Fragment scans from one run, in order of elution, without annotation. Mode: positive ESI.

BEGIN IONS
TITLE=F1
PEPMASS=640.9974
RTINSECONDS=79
325.8228 10
328.9968 7
392.9534 8
425.9456 9
453.9684 8
459.4280 23
489.9207 9
504.4769 10
505.0609 12
557.4304 10
602.0225 41
634.6115 8
637.9708 8
641.0046 100
END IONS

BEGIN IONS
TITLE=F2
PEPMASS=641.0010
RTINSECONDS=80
95.0508 25
203.0581 15
258.0355 12
308.9893 14
350.9557 14
448.9564 15
462.9284 17
466.6687 14
472.1245 16
536.3767 21
596.0695 14
602.0189 98
619.1077 15
641.0037 100
END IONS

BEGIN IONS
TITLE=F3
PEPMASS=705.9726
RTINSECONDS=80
163.0301 10
357.2570 13
393.8938 12
404.0251 11
431.1476 10
443.9281 9
519.9996 11
532.2469 13
588.1874 15
603.0288 19
644.0024 100
645.0192 12
672.0117 10
705.9832 66
END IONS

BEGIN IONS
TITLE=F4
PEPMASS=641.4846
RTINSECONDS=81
119.0965 20
203.9873 18
226.9072 18
247.9296 28
314.8509 20
359.2400 19
368.3626 23
421.7714 27
428.9176 19
439.9864 24
518.0100 19
520.0086 18
602.0168 100
639.9836 19
END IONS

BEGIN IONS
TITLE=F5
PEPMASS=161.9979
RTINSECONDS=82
117.0687 12
144.0810 100
145.0827 34
END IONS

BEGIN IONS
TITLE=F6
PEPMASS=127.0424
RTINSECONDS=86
82.0635 9
84.0442 6
84.9591 74
100.0763 5
102.9685 7
109.0300 4
120.9735 6
127.0394 100
END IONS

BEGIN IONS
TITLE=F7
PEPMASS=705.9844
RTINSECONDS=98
86.9120 7
89.1076 7
126.9002 9
377.1620 7
473.4915 7
600.4749 11
602.0339 9
622.0179 9
643.3809 10
644.0132 100
645.0081 14
651.4426 8
685.9874 7
705.9880 23
END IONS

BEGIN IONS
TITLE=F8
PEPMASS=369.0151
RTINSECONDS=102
93.0697 76
120.0847 81
139.0351 83
147.1143 71
155.0930 79
207.0642 64
217.0649 79
269.9493 76
274.2641 76
276.8230 62
277.7262 62
350.0005 69
358.0012 64
367.1491 100
END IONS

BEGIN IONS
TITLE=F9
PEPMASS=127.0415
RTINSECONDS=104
84.9592 34
97.9907 9
105.0319 7
111.0417 7
120.9800 10
127.0402 100
END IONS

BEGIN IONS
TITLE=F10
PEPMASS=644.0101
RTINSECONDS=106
188.0224 1
341.1183 2
374.9748 1
532.2336 1
542.2968 1
566.9659 1
570.7834 2
576.9365 1
602.0190 3
622.0427 2
641.0051 14
641.5103 3
642.0095 2
644.0115 100
END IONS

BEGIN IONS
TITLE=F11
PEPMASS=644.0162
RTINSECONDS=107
108.0631 2
295.1086 2
301.0538 2
353.9673 2
499.3910 2
499.9904 2
521.0792 2
539.9299 3
582.0038 3
601.9395 3
602.0388 3
641.0023 12
641.5107 7
644.0098 100
END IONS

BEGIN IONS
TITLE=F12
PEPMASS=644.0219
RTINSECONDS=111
186.0762 23
207.0635 25
218.9686 30
219.9180 23
226.9820 23
364.8327 30
376.8892 30
431.0967 29
438.8911 25
481.7986 25
558.8555 25
601.9724 32
602.0164 100
642.2394 25
END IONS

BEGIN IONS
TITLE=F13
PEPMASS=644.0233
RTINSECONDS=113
155.0799 18
242.9900 16
245.9389 18
259.1073 16
417.9528 17
458.0003 16
550.2960 21
588.0079 19
602.0266 82
603.0272 19
619.9778 19
622.0358 22
640.3910 15
641.0023 100
END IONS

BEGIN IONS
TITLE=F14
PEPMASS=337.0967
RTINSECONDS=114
86.0949 81
130.0712 94
131.0669 69
174.0257 87
178.0063 87
218.9788 81
230.0388 87
267.0846 87
279.0341 62
285.0577 100
287.0454 66
310.0524 72
314.1654 87
332.9968 91
END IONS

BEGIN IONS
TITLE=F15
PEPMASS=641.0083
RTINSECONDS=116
138.9879 17
163.0592 21
191.9598 23
211.0990 18
351.9791 27
397.9531 17
407.4999 23
461.9268 20
488.0995 19
503.7978 17
574.6893 20
602.0168 35
617.9764 18
641.0044 100
END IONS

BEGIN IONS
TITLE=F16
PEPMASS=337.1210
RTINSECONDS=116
120.0794 100
127.0923 46
144.1058 60
163.0024 68
189.1278 52
205.0728 64
228.9557 50
245.0187 50
245.0997 58
283.1109 64
293.1589 56
319.1694 70
319.9867 56
331.2076 72
END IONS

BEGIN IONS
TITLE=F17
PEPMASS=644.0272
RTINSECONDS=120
126.0619 21
127.0547 20
156.0832 20
209.1397 20
250.9081 20
356.0910 23
415.9749 31
467.8966 29
546.9321 26
602.0258 100
613.9912 21
640.9933 73
641.5016 40
642.0002 23
END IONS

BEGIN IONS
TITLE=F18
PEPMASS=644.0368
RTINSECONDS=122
306.8624 46
311.9540 34
363.8549 37
379.3634 34
422.7410 41
429.4149 34
458.9881 40
475.8459 34
534.1688 38
537.9738 52
556.8697 42
602.0325 100
641.0015 71
641.4838 45
END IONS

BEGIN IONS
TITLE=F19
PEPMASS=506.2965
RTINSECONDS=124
126.0565 6
144.0693 3
185.0948 3
185.9305 4
195.0599 4
215.1391 18
216.1521 4
255.8021 4
312.1884 16
313.2001 5
409.2401 6
411.2528 3
488.1889 4
506.2996 100
END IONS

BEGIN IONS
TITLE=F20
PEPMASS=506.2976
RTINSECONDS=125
112.1163 7
126.0569 12
215.1401 29
281.9364 6
312.1914 20
313.1944 15
326.1364 6
366.8871 6
384.7711 6
388.2026 8
409.2437 19
410.2419 8
504.3074 6
506.2995 100
END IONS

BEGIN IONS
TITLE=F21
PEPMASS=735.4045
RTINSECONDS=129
169.1023 8
197.1213 6
266.1465 7
266.1899 8
274.1363 9
365.2229 7
366.2272 11
371.1924 39
372.1962 12
463.2915 8
523.5316 6
657.9922 6
665.4200 8
735.3983 100
END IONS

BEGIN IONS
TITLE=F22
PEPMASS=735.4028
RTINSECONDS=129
169.0999 11
171.1064 11
266.1523 7
272.0917 6
274.1479 9
338.2305 7
365.2139 7
371.1961 57
372.1944 16
454.1479 7
661.6663 8
662.8297 11
664.3636 9
735.4010 100
END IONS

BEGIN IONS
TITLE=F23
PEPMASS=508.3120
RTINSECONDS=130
126.0548 23
170.1407 12
197.1289 24
215.1404 29
294.1831 21
312.1887 74
313.1913 15
407.1822 15
409.2425 31
410.2425 11
415.4010 11
438.0593 9
506.2929 16
508.3157 100
END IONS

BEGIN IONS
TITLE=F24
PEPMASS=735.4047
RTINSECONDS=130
126.0566 8
141.1031 13
169.0978 34
266.1507 9
274.1465 21
337.2246 23
354.0478 9
371.1227 8
371.1935 91
372.2029 19
439.1703 8
463.2687 8
507.0330 8
735.3992 100
END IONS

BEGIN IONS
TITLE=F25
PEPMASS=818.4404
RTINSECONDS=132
195.1194 20
203.0533 20
274.1400 26
371.1997 58
372.1948 17
429.8449 12
495.9147 10
548.5185 10
601.5858 15
637.5756 14
664.3680 13
690.6014 11
723.4368 11
818.4454 100
END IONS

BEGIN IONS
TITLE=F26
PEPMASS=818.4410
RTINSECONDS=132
155.0796 15
195.1153 12
204.0925 8
252.1342 27
274.1455 15
314.9992 11
349.1844 17
354.3667 10
371.1962 63
448.2548 15
449.2607 22
467.4055 8
673.1292 9
818.4414 100
END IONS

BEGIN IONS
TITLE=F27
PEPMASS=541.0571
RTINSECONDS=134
156.0115 52
158.0094 5
271.0319 100
271.1161 5
272.0305 8
273.0271 17
326.6676 4
END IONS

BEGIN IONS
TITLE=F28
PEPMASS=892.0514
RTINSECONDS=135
138.0558 4
156.0111 12
271.0332 47
272.0125 4
273.0247 6
475.9935 4
477.9834 5
503.3857 4
539.9928 6
567.0873 6
585.4531 4
622.0284 100
623.0281 17
705.9870 4
END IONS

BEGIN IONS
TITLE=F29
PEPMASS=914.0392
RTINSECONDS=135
202.0576 10
224.9853 11
292.9608 12
293.0166 100
294.0151 17
295.0092 27
424.0468 19
525.5738 12
533.0078 11
535.5336 11
641.7439 12
644.0472 12
795.8304 10
803.3118 11
END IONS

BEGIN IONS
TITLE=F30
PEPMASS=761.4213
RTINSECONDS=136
140.0677 15
177.0546 13
204.0894 10
217.1165 10
314.1728 31
315.1819 20
349.1917 13
363.2490 8
448.2534 17
548.2483 8
552.3962 8
568.5022 8
635.0167 9
761.4194 100
END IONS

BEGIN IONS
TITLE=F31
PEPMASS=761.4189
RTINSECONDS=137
127.0865 19
155.0819 14
195.1095 23
217.1199 26
252.1316 22
254.7538 14
294.1793 13
314.1723 61
349.1865 20
418.0625 14
448.2576 24
575.2140 14
602.0342 21
761.4210 100
END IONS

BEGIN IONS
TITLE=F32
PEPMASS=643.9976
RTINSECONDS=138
277.2049 31
318.7018 42
386.7953 32
392.9667 32
471.7635 42
494.2343 32
522.0109 38
531.1045 45
592.1800 39
602.0181 48
637.9783 35
639.3273 40
641.0094 100
641.5054 47
END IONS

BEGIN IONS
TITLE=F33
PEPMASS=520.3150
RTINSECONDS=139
126.0552 10
138.0976 10
183.1440 11
195.1157 13
211.1384 10
213.1200 12
281.0476 9
310.1759 62
407.2297 19
408.2403 12
440.1444 9
500.2312 10
517.2206 14
520.3192 100
END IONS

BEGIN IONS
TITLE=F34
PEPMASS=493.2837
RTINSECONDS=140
157.0572 11
169.1314 13
171.1500 18
214.0830 9
240.0292 9
245.0299 9
251.0724 34
270.0308 13
294.1886 12
310.3293 9
348.1206 14
376.4582 14
483.0351 9
493.2794 100
END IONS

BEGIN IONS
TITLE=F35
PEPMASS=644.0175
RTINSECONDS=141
204.0802 7
331.0040 5
331.1657 7
348.9455 5
378.0272 5
519.0199 5
540.0118 6
602.0273 8
621.6176 5
629.2896 5
640.9932 22
641.5071 6
642.0001 6
644.0119 100
END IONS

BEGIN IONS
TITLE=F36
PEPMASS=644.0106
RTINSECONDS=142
144.0662 4
204.0843 6
205.0881 3
434.1843 3
463.1440 3
533.3993 3
602.0210 4
622.0414 3
637.2148 4
640.9979 11
641.1783 3
641.9982 3
642.2326 4
644.0103 100
END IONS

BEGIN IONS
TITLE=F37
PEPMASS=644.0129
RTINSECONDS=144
301.9700 6
423.0414 8
431.0568 7
436.9761 8
455.9880 8
518.0151 7
518.5092 7
525.9443 6
557.8455 11
575.5588 7
602.0145 10
641.7153 8
642.0005 9
644.0101 100
END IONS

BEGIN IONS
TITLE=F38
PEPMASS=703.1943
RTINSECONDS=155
162.0554 100
163.0552 10
190.0507 58
208.0602 26
270.0865 10
312.1881 9
317.0914 10
334.0971 28
428.7257 10
547.0571 9
644.0129 41
667.1800 15
668.1722 10
703.1970 49
END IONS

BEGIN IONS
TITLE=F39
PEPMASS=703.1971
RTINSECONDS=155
97.0263 13
162.0513 45
190.0447 26
208.0615 20
334.0839 17
352.1125 15
353.1028 13
442.1169 17
598.2883 12
622.9633 11
644.0090 100
667.1799 19
685.1932 18
703.2037 41
END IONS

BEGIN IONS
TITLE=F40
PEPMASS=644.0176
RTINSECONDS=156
102.0552 6
259.9466 5
368.1431 6
424.4239 5
432.9040 6
518.0046 8
601.5079 5
602.0258 11
603.0263 5
641.0009 14
641.5037 9
641.6577 5
642.0148 8
644.0143 100
END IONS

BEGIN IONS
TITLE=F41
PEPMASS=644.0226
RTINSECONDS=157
327.8773 34
339.0853 28
339.1478 30
349.0082 42
393.4469 30
441.5201 37
468.7368 26
538.0207 34
540.0093 45
542.0002 29
561.2036 27
569.7231 35
602.0213 89
641.0000 100
END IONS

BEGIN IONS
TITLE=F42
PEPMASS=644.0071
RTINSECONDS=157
86.0990 5
177.0578 6
217.1227 5
304.1112 6
310.1159 5
415.4598 5
463.3141 6
518.0967 7
558.6426 6
564.8857 5
602.0231 17
603.2872 6
641.0010 24
644.0136 100
END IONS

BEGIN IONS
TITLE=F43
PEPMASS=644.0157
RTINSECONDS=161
193.0483 4
294.0408 4
343.7275 4
388.2084 4
430.0077 4
456.6657 6
477.9755 6
526.9434 4
544.0706 5
602.0175 13
640.9966 14
642.2581 4
642.3047 4
644.0132 100
END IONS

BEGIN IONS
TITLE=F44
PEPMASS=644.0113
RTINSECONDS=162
145.0495 4
201.0633 5
208.0746 4
371.1969 6
377.0140 4
447.0329 4
539.2991 4
546.0287 4
579.9658 4
602.0198 8
640.9841 10
641.0170 11
641.5011 8
644.0132 100
END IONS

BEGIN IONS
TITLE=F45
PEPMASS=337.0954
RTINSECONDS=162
84.9583 63
118.0862 54
128.0722 100
163.9670 56
185.9709 60
228.1247 50
234.9773 46
262.0928 52
270.0662 52
278.9859 52
279.1187 46
291.2277 46
305.9501 50
317.1129 69
END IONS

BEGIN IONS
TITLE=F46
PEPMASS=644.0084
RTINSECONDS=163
141.1329 8
191.0648 9
213.1213 9
253.9604 7
311.0777 7
357.1013 7
478.9837 7
502.9989 13
551.0856 7
553.6309 7
602.0129 7
640.1278 7
640.9995 14
644.0110 100
END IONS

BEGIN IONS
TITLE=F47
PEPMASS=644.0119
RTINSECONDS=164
167.0767 10
225.9567 11
231.1800 11
287.0602 12
342.1236 11
415.0609 10
462.2421 14
463.1360 10
464.1200 11
469.5706 11
602.0209 17
641.0124 17
641.0582 11
644.0093 100
END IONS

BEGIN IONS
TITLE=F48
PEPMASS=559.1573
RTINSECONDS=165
86.0954 17
162.0545 100
190.0486 47
208.0697 16
294.8617 17
334.0944 24
335.0985 16
353.1048 16
385.6970 14
434.0363 14
458.1315 14
556.2980 14
557.1240 18
559.1577 16
END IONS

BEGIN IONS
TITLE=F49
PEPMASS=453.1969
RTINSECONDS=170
127.0875 8
149.0536 7
180.9882 9
190.0505 8
214.9740 9
298.9274 7
365.1145 8
367.0535 8
386.8900 9
397.1685 8
411.6703 9
418.4605 8
437.1422 9
453.1922 100
END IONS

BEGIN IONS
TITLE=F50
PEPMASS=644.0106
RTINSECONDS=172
146.0718 5
287.0570 6
331.9411 5
342.2207 6
393.0070 5
412.9968 6
465.8083 6
540.0089 7
546.4044 5
570.2222 5
601.9675 6
602.0375 10
640.9991 14
644.0065 100
END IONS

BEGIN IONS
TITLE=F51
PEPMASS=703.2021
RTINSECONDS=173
162.0560 82
163.0562 11
190.0487 36
208.0608 12
232.0577 8
316.0944 8
334.0940 12
357.1702 8
498.6999 8
602.0307 9
622.0232 8
644.0083 100
645.0039 17
703.1956 68
END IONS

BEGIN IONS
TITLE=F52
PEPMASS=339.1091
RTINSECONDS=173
86.0975 9
128.9776 6
145.0252 6
146.0611 10
177.0535 81
177.1124 6
178.0539 8
179.0741 6
183.9659 6
256.9148 10
297.0583 7
337.0353 8
337.1059 100
339.1108 21
END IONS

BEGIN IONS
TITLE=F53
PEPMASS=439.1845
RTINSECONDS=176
127.1113 6
137.0575 8
145.0285 8
147.0473 7
201.0595 7
221.0914 7
229.1528 11
238.0956 8
248.0463 8
291.0692 8
323.0916 13
330.0252 6
422.1624 18
439.1859 100
END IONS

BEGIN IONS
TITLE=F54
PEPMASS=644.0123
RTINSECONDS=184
265.9973 5
473.2111 5
517.5049 6
530.7103 5
536.9387 5
540.0142 7
589.1250 5
602.0388 7
606.2307 5
641.0035 22
641.4987 8
641.9155 5
641.9946 7
644.0103 100
END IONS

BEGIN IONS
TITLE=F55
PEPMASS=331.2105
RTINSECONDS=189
103.0500 9
174.1287 12
184.0957 8
187.0152 15
225.0757 16
228.0801 9
238.9222 10
258.9448 9
261.0985 7
268.0637 12
319.0424 9
329.1930 21
329.2202 8
331.2130 100
END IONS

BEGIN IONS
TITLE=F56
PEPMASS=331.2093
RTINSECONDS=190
128.0574 3
150.0578 4
158.0613 4
173.0919 3
175.0260 4
201.0363 4
225.1144 3
237.0258 3
243.1079 3
285.0930 4
305.9371 3
313.1364 3
329.1922 14
331.2080 100
END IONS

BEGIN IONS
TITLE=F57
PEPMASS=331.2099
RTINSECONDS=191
86.0944 9
91.0559 7
117.1020 10
124.0451 8
149.0653 11
162.0925 7
215.0921 8
263.1423 9
267.1249 7
285.1587 8
292.1174 10
327.0229 7
329.1932 21
331.2060 100
END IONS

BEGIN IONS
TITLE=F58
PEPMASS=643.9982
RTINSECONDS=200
167.0667 30
207.1185 32
237.0272 31
267.2390 35
299.1401 31
473.9873 33
538.9568 37
574.6487 37
602.0225 39
602.0734 30
603.0378 32
641.0131 87
641.5068 68
642.1618 100
END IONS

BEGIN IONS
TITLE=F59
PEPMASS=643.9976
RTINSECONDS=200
175.0398 29
193.0566 28
266.9293 35
280.9919 33
432.2961 34
455.9854 33
461.1214 35
540.2654 39
543.4717 38
582.0211 31
589.4285 33
602.0186 57
641.0056 100
641.5173 75
END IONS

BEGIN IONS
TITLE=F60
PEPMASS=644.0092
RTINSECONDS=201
119.0458 4
207.0628 9
212.9079 5
303.1870 4
360.0412 6
363.0888 7
392.8454 6
398.1456 5
424.6977 5
483.9996 6
602.0277 11
641.0081 18
642.0063 6
644.0126 100
END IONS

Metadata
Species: Homo sapiens
Acquired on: impact
Extract: ethanol-water (9:1)
Clinical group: healthy
Method: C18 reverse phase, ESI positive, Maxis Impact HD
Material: feces
Time: day 18
Data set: Malawi Legume Study
Tags: Stool, metabolomics
MassIVE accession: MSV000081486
